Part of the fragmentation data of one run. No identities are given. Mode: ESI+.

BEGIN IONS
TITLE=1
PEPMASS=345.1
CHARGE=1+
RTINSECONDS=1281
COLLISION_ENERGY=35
140.2 9
204.2 6
206.1 100
259.1 5
271.0 3
301.2 68
313.3 12
327.2 4
END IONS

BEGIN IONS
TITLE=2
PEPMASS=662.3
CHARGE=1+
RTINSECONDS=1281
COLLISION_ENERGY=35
505.3 9
523.2 39
524.2 3
627.4 3
629.4 2
630.4 6
645.4 100
END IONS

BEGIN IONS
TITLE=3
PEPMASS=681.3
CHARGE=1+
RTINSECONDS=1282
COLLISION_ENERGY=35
301.3 10
319.2 15
337.1 17
631.1 13
645.1 55
646.2 2
649.2 2
663.2 100
664.2 4
END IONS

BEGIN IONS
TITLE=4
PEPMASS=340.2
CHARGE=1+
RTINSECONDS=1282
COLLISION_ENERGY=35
105.0 4
127.1 5
231.0 34
248.9 15
287.2 20
305.0 100
END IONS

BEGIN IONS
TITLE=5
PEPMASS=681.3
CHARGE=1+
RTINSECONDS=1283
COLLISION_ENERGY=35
259.2 3
260.3 3
301.2 13
302.2 7
319.3 22
320.3 10
337.1 21
338.1 11
345.3 3
631.3 6
632.1 12
645.3 29
646.3 55
649.3 3
650.3 7
663.3 42
664.3 100
END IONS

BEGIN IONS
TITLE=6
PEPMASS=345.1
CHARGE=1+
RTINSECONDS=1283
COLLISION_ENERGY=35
140.1 11
204.1 6
206.1 100
227.2 2
259.2 8
271.2 3
301.2 94
313.2 14
327.2 6
END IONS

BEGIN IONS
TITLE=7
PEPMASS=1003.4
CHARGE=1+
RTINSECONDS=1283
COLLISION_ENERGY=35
288.1 16
541.4 47
593.4 31
625.1 26
626.4 20
646.9 16
680.3 21
719.2 26
722.6 16
792.5 27
805.4 28
806.3 35
827.6 20
837.8 23
874.1 19
885.1 32
888.3 22
905.3 18
930.1 61
939.7 43
953.2 22
955.4 16
958.9 37
959.6 16
971.3 62
981.0 25
985.3 100
986.2 40
END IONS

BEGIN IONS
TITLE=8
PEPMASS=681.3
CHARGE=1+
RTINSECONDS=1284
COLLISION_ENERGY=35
259.2 2
301.2 9
313.1 2
319.2 16
337.1 18
345.1 2
631.1 14
645.2 57
646.3 2
649.2 2
663.3 100
664.4 4
END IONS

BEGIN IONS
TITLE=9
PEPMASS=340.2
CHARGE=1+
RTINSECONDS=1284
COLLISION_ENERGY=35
104.9 4
127.0 4
231.0 33
248.9 16
287.2 21
304.9 100
316.3 3
END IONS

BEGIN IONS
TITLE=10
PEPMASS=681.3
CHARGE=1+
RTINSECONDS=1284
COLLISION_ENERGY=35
259.3 3
301.2 11
319.2 19
337.1 20
345.1 3
631.2 13
645.2 54
646.2 3
649.2 9
663.3 100
664.3 7
END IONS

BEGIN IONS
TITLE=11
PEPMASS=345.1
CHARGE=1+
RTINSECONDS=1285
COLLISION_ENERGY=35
140.0 7
204.2 5
206.1 91
227.2 3
259.2 9
271.1 5
283.2 2
300.3 2
301.2 100
313.2 11
327.1 7
END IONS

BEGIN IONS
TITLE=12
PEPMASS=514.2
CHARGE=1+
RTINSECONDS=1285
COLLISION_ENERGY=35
482.2 100
496.3 5
END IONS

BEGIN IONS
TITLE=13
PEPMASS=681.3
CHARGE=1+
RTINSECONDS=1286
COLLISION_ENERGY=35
259.2 3
301.2 9
319.2 16
337.1 18
345.1 2
631.1 11
645.2 60
646.2 2
649.2 4
663.3 100
664.3 3
END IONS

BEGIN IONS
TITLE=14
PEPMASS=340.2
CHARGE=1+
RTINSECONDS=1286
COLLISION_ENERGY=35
105.0 4
127.0 4
230.5 3
231.1 28
248.5 4
249.1 11
287.1 20
304.9 100
316.2 11
322.3 2
END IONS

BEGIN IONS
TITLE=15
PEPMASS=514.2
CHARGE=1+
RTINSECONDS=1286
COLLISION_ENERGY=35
482.2 100
496.3 4
END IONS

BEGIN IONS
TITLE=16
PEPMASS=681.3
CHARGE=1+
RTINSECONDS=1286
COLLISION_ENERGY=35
260.1 2
301.2 11
302.2 7
313.3 3
319.2 16
320.2 13
337.1 13
338.1 11
362.3 2
525.1 7
631.4 3
632.3 14
645.7 14
646.3 51
649.3 2
650.3 16
664.2 100
665.4 3
END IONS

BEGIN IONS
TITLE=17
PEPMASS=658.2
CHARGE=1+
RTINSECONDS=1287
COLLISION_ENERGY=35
201.1 7
325.3 5
337.3 7
355.2 100
416.9 8
429.1 3
446.7 18
481.2 3
482.4 2
496.3 2
501.3 4
531.1 4
575.0 6
592.2 13
592.8 65
604.7 6
611.9 4
614.4 2
621.4 7
622.6 67
625.4 8
626.3 9
628.2 2
639.4 10
640.3 8
END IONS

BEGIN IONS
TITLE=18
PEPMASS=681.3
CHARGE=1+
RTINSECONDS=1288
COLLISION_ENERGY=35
259.2 4
301.2 15
319.2 21
320.2 2
337.1 26
345.1 3
519.1 2
524.2 7
631.1 17
645.2 81
646.2 5
649.2 8
662.7 14
663.3 100
664.3 7
END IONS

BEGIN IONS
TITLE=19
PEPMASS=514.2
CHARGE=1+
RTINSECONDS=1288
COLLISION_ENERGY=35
469.3 2
482.2 100
496.3 5
END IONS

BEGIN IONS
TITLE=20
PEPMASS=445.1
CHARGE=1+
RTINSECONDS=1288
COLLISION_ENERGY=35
145.0 8
177.1 90
268.9 53
296.2 3
335.1 24
353.1 100
399.2 4
401.3 9
409.3 4
427.0 81
END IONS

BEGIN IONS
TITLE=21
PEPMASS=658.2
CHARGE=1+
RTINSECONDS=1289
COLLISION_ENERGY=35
201.1 8
337.2 5
355.2 100
408.9 3
416.6 6
417.2 5
446.2 5
447.1 18
481.4 3
519.1 3
542.4 3
574.8 5
590.4 4
591.7 7
592.8 86
601.6 3
605.0 8
612.1 3
613.3 3
614.4 13
622.3 47
623.0 26
625.1 5
626.3 11
628.2 3
639.4 13
640.2 35
641.3 7
END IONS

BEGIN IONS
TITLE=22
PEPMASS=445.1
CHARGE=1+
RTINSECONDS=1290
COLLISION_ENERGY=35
145.1 7
177.1 95
269.0 58
335.2 22
353.1 100
399.2 3
401.4 6
409.3 3
413.3 3
426.4 12
427.0 76
436.2 2
END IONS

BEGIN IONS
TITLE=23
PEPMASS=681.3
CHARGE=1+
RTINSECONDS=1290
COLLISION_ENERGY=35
259.2 4
301.3 15
313.2 3
319.2 19
337.1 24
345.3 2
361.2 3
524.2 9
631.1 17
645.2 63
648.8 4
649.5 10
663.2 100
END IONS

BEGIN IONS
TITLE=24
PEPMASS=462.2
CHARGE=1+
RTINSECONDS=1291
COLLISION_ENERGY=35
177.1 28
268.4 10
269.1 31
335.1 5
353.2 26
381.2 3
417.3 5
418.4 5
426.4 7
427.0 39
444.2 27
444.9 100
END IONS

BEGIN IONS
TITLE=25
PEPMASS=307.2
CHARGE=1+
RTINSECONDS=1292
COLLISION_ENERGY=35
109.1 33
127.0 22
145.0 100
243.2 4
261.2 3
262.1 2
287.0 3
288.3 5
289.2 9
290.3 2
END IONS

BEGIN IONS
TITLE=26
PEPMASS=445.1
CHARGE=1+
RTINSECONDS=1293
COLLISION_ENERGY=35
145.0 7
168.1 2
177.1 92
197.2 2
268.4 8
269.0 48
282.1 4
283.2 5
335.1 18
353.2 100
359.2 3
380.9 3
381.7 2
395.3 2
399.1 4
400.2 3
401.3 9
409.2 8
413.3 3
426.5 24
427.1 72
429.2 3
435.3 3
436.3 4
END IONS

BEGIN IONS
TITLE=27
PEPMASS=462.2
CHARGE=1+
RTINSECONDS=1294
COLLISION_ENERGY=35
177.1 28
269.0 41
335.2 6
353.2 25
399.2 4
409.2 2
416.3 4
417.3 13
418.3 10
426.3 7
427.1 45
443.6 4
444.3 42
445.0 100
453.4 3
END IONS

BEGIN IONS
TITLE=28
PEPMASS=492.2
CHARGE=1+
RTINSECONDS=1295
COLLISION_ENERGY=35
171.3 7
173.2 10
175.2 38
191.2 41
207.1 26
208.5 7
209.3 35
227.1 32
249.1 7
276.4 9
294.3 11
298.9 11
312.3 8
330.2 9
383.0 4
421.2 19
438.5 7
439.2 22
446.5 7
447.3 12
448.3 6
456.5 24
457.2 37
459.5 5
460.2 10
473.6 23
474.5 100
482.7 7
END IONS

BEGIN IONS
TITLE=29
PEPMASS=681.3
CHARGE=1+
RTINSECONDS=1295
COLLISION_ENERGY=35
259.2 5
301.2 23
313.2 3
319.3 35
337.1 35
345.1 4
512.3 2
524.2 6
631.1 27
645.2 100
649.3 12
663.1 96
END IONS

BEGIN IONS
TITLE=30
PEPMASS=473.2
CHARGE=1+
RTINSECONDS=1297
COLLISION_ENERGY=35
137.1 24
149.2 2
189.2 5
206.6 20
207.2 84
225.2 5
231.1 7
249.1 21
265.1 4
427.2 5
428.2 2
429.2 4
436.7 3
437.3 2
453.3 8
454.6 100
END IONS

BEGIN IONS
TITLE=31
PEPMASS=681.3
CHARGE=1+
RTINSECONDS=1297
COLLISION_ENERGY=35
259.2 5
301.2 16
313.2 3
319.2 27
337.1 28
345.2 4
512.2 7
524.3 7
630.6 4
631.3 22
645.2 82
648.7 4
649.4 13
663.2 100
664.2 2
END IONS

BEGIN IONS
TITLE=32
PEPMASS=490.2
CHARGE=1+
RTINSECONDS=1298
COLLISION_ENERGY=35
167.2 4
171.3 5
173.2 7
175.2 8
191.2 20
207.2 5
209.2 84
227.2 100
276.3 4
294.3 9
298.7 4
312.5 7
330.3 6
345.0 4
395.2 5
407.3 7
421.1 23
435.3 4
439.0 39
447.3 7
456.5 15
457.1 66
459.4 4
460.2 12
473.2 7
474.0 13
474.7 75
482.6 8
END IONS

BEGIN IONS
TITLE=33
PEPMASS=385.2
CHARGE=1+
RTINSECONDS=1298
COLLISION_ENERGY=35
205.3 3
206.1 3
223.1 100
340.3 3
367.2 4
368.3 3
END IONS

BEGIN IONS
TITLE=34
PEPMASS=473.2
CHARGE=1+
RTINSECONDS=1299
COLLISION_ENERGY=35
137.2 13
181.2 7
207.1 82
225.1 29
249.0 9
263.3 6
265.3 16
266.2 5
297.3 7
311.4 7
360.3 10
369.2 4
387.3 5
409.1 4
411.3 7
412.1 4
419.1 5
427.2 31
428.2 10
429.2 100
431.2 4
437.0 7
441.2 7
444.8 4
453.6 12
454.7 62
455.4 49
456.3 4
END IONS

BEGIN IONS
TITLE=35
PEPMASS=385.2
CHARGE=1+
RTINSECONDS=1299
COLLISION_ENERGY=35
205.2 3
223.2 100
340.3 4
367.2 2
END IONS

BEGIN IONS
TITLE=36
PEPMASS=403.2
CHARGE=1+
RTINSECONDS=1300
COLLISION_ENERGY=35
133.2 3
253.1 3
322.3 5
340.2 3
341.3 3
349.2 9
350.1 4
367.2 20
368.1 26
385.2 100
386.2 30
END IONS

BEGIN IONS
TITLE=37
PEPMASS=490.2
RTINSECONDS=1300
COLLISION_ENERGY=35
144.1 18
147.0 12
207.1 28
224.1 24
225.2 24
239.5 11
240.2 15
284.1 14
318.5 15
322.0 19
323.1 26
328.2 20
330.3 16
333.2 31
337.2 12
349.3 13
350.2 22
357.2 21
405.2 15
430.5 17
435.2 47
441.6 18
444.9 17
446.3 38
462.4 18
471.2 41
472.3 100
473.5 82
END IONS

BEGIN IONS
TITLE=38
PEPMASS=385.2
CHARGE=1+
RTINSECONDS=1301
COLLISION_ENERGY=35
205.2 3
223.2 100
340.3 6
END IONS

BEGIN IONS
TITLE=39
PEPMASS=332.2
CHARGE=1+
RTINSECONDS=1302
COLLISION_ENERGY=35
122.1 10
133.2 12
147.2 2
151.1 3
175.1 8
193.1 37
211.1 37
286.1 2
296.4 5
297.2 5
314.4 69
315.1 100
END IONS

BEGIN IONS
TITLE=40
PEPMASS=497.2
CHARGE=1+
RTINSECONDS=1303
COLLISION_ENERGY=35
245.2 3
249.3 2
271.1 4
289.1 13
411.3 13
435.3 6
453.3 100
479.2 5
END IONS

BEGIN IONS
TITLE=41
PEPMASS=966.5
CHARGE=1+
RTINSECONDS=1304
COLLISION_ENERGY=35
725.5 36
900.6 45
907.0 100
935.1 55
END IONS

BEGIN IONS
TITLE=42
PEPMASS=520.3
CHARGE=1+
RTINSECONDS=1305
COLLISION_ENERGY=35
167.2 5
173.2 11
175.2 2
191.2 13
209.1 100
227.1 32
231.0 3
249.0 2
421.2 13
439.2 18
457.2 14
475.1 6
END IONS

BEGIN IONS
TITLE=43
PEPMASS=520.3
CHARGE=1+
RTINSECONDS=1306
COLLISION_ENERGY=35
167.2 5
173.1 10
175.3 4
191.1 17
209.2 100
227.2 32
231.2 3
249.1 3
317.2 3
403.3 3
421.2 12
439.1 17
457.2 18
475.2 5
END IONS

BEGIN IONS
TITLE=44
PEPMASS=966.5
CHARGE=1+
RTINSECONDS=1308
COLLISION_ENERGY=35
566.3 20
741.8 92
750.1 9
804.2 21
818.2 50
835.4 69
837.3 100
845.7 16
922.3 56
934.7 22
950.5 22
END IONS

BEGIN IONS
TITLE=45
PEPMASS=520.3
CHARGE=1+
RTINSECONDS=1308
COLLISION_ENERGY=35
153.1 2
167.2 3
173.2 10
175.2 3
191.2 14
209.2 100
227.2 34
317.2 2
393.2 2
395.3 2
403.2 2
421.3 8
439.2 17
457.2 16
475.2 7
476.3 3
END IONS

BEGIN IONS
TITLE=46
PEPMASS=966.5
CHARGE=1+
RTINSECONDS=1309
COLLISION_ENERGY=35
367.3 18
555.6 17
624.3 26
720.9 16
731.2 50
790.4 24
801.2 14
804.2 26
808.9 20
826.9 18
827.6 35
833.6 36
835.4 15
845.7 25
850.5 25
860.1 21
861.1 16
863.5 15
872.5 14
881.6 19
904.4 15
922.6 30
930.5 35
934.0 28
937.1 18
947.4 36
948.4 100
952.6 58
END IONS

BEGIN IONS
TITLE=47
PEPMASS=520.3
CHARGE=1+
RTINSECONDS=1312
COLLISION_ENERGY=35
151.2 3
167.3 4
173.1 8
175.2 2
191.2 14
209.2 100
227.2 31
249.1 2
393.3 3
394.2 2
421.2 6
439.3 10
457.2 10
475.1 8
476.2 8
502.2 3
END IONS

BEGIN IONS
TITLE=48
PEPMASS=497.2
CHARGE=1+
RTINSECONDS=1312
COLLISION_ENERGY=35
245.2 2
249.2 2
271.2 2
289.1 8
393.4 8
411.4 8
435.4 4
453.3 100
479.3 4
END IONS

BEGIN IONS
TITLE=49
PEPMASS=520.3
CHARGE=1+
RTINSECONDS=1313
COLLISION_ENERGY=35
151.1 2
167.1 5
173.2 11
191.2 14
209.2 100
226.7 3
227.3 22
393.2 3
421.2 5
439.4 5
457.3 8
475.3 11
476.2 10
502.3 6
503.6 2
END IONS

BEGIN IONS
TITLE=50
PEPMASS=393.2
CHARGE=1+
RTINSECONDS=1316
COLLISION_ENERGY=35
126.9 5
149.1 4
150.1 2
231.0 18
249.0 100
339.2 9
347.1 3
357.1 16
374.1 16
374.9 70
END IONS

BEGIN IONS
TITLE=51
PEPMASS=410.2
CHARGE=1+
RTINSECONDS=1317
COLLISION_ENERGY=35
127.1 3
202.7 2
248.4 3
249.1 7
324.1 4
328.8 2
334.3 3
346.3 2
347.2 4
364.4 3
366.2 46
373.9 2
374.9 7
377.2 2
378.2 8
388.1 2
391.4 4
392.0 3
392.9 100
394.3 2
401.1 4
END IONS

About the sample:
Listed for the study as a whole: Medicago truncatula, blank sample
Instrument: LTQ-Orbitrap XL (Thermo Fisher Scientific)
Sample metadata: cultivar: Jemalong A17; treatment: Unlabeled; organism: Medicago truncatula
Title: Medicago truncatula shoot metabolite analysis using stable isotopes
